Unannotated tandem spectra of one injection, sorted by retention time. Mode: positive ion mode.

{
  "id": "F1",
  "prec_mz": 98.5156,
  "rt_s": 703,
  "Mz": [90.947, 96.009, 97.007],
  "rel_int": [18, 100, 20]
}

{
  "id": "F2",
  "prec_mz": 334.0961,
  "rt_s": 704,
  "Mz": [105.033, 149.059, 150.063, 268.891, 330.851],
  "rel_int": [9, 100, 12, 3, 3]
}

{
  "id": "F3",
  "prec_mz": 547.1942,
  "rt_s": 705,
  "Mz": [151.982, 233.085, 320.818, 337.103, 338.110, 382.680, 483.848, 501.596, 514.460, 527.501],
  "rel_int": [5, 11, 5, 100, 29, 6, 5, 6, 5, 6]
}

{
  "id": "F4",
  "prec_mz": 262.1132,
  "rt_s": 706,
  "Mz": [169.931, 170.940, 172.951, 180.954, 186.987, 217.146, 238.000, 262.113],
  "rel_int": [26, 20, 27, 25, 17, 21, 20, 100]
}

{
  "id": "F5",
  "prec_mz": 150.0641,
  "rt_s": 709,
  "Mz": [77.038, 105.034, 106.037, 113.965, 115.996, 136.997, 140.949, 145.876, 147.086, 150.064],
  "rel_int": [9, 100, 6, 6, 6, 7, 7, 5, 4, 60]
}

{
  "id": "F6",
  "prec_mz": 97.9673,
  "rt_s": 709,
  "Mz": [87.008, 96.008, 97.969],
  "rel_int": [41, 100, 27]
}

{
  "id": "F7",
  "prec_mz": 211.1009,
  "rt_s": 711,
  "Mz": [77.039, 105.032, 149.060, 150.063, 151.120, 160.860, 167.019, 172.988, 188.930, 207.130],
  "rel_int": [5, 48, 100, 17, 3, 3, 3, 3, 3, 3]
}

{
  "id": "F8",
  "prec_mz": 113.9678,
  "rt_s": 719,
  "Mz": [90.947, 99.009, 100.940, 108.959, 113.966],
  "rel_int": [100, 8, 15, 16, 71]
}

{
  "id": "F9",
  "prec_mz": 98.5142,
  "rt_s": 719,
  "Mz": [77.998, 86.006, 87.004, 90.947, 96.010, 97.013],
  "rel_int": [12, 11, 100, 8, 94, 10]
}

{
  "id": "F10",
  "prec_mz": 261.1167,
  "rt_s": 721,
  "Mz": [174.952, 180.957, 187.923, 193.926, 226.157, 234.940, 236.883, 237.947, 256.962],
  "rel_int": [37, 49, 31, 47, 47, 53, 43, 82, 100]
}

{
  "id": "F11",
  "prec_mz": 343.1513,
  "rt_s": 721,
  "Mz": [105.033, 106.031, 144.959, 152.891, 163.076, 164.080, 212.955, 284.034, 291.841, 319.948],
  "rel_int": [32, 3, 3, 3, 100, 11, 5, 3, 3, 3]
}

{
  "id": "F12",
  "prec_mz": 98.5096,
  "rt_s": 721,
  "Mz": [80.971, 87.001, 88.000, 96.006],
  "rel_int": [47, 94, 71, 100]
}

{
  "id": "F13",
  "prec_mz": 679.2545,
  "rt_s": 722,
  "Mz": [299.110, 337.104, 338.115, 351.135, 365.071, 365.138, 366.138, 474.862, 576.762, 658.046],
  "rel_int": [5, 57, 11, 4, 6, 100, 21, 4, 4, 7]
}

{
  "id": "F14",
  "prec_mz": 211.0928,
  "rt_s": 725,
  "Mz": [105.034, 106.020, 116.000, 123.046, 144.000, 149.059, 150.058, 193.125, 193.926, 199.935],
  "rel_int": [25, 3, 2, 3, 3, 100, 7, 2, 3, 2]
}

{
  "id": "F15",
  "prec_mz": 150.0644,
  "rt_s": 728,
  "Mz": [99.005, 103.125, 105.034, 106.036, 119.048, 122.021, 127.988, 132.001, 136.937, 150.063],
  "rel_int": [5, 6, 100, 19, 7, 5, 6, 12, 4, 84]
}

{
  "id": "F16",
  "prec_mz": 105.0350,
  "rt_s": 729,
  "Mz": [80.988, 87.044, 95.048, 105.033],
  "rel_int": [5, 5, 21, 100]
}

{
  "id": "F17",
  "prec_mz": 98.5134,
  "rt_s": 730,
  "Mz": [80.980, 87.004, 96.012],
  "rel_int": [15, 37, 100]
}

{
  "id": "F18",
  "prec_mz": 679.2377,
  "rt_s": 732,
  "Mz": [110.141, 122.984, 337.105, 338.109, 365.137, 366.104, 366.138, 574.712, 619.171, 624.912],
  "rel_int": [6, 6, 82, 17, 100, 6, 20, 6, 6, 5]
}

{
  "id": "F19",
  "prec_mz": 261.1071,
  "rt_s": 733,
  "Mz": [136.972, 154.944, 165.098, 166.945, 168.925, 174.972, 216.908, 243.120, 261.109],
  "rel_int": [6, 4, 5, 5, 4, 4, 5, 5, 100]
}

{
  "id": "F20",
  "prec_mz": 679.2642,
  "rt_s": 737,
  "Mz": [337.101, 365.080, 365.135, 366.135, 368.140, 400.827, 459.729, 497.344, 538.937, 615.812],
  "rel_int": [74, 6, 100, 16, 6, 7, 6, 9, 8, 6]
}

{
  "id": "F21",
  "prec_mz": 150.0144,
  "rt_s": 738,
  "Mz": [78.047, 99.003, 105.033, 106.039, 126.970, 127.000, 127.989, 131.047, 146.033, 150.014],
  "rel_int": [13, 10, 100, 33, 10, 7, 10, 10, 11, 32]
}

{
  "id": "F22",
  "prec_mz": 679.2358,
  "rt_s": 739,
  "Mz": [149.058, 163.074, 337.103, 338.107, 365.137, 366.145, 367.144, 375.844, 408.759, 513.570],
  "rel_int": [4, 4, 33, 13, 100, 17, 6, 4, 4, 3]
}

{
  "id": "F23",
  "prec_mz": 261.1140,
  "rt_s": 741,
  "Mz": [105.033, 136.903, 160.941, 183.015, 183.141, 192.916, 208.946, 215.031, 224.050, 257.892],
  "rel_int": [100, 53, 40, 36, 42, 44, 38, 53, 60, 53]
}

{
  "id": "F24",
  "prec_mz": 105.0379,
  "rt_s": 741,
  "Mz": [79.053, 82.992, 94.010, 95.048],
  "rel_int": [32, 27, 47, 100]
}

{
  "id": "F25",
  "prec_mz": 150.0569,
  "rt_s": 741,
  "Mz": [77.038, 105.033, 106.035, 122.005, 126.971, 130.009, 131.985, 132.003, 140.984],
  "rel_int": [5, 100, 14, 4, 7, 7, 4, 9, 6]
}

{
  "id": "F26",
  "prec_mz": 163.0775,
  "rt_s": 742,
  "Mz": [90.948, 105.033, 113.963, 116.971, 141.026, 146.081, 158.976, 163.075],
  "rel_int": [6, 79, 5, 5, 7, 6, 6, 100]
}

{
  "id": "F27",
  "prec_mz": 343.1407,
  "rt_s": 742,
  "Mz": [105.035, 106.036, 141.094, 149.059, 163.038, 163.076, 164.077, 300.884, 314.868, 326.156],
  "rel_int": [36, 4, 4, 7, 3, 100, 13, 3, 4, 4]
}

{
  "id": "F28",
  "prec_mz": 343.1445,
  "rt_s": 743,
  "Mz": [105.033, 106.029, 149.057, 150.983, 163.075, 164.079, 204.004, 283.023, 300.795, 304.341],
  "rel_int": [23, 3, 5, 5, 100, 13, 3, 4, 3, 4]
}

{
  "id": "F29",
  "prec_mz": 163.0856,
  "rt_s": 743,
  "Mz": [95.048, 105.034, 106.037, 118.984, 120.982, 131.051, 155.983, 156.968],
  "rel_int": [8, 100, 6, 10, 7, 12, 8, 7]
}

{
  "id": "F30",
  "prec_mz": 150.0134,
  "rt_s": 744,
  "Mz": [77.037, 84.957, 96.056, 105.033, 122.018, 133.037, 140.946, 142.953, 144.882, 144.974],
  "rel_int": [6, 11, 8, 100, 9, 8, 7, 7, 7, 5]
}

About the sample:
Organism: Homo sapiens
Mass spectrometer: maXis
Run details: material: feces
Project: Danone fermentation study
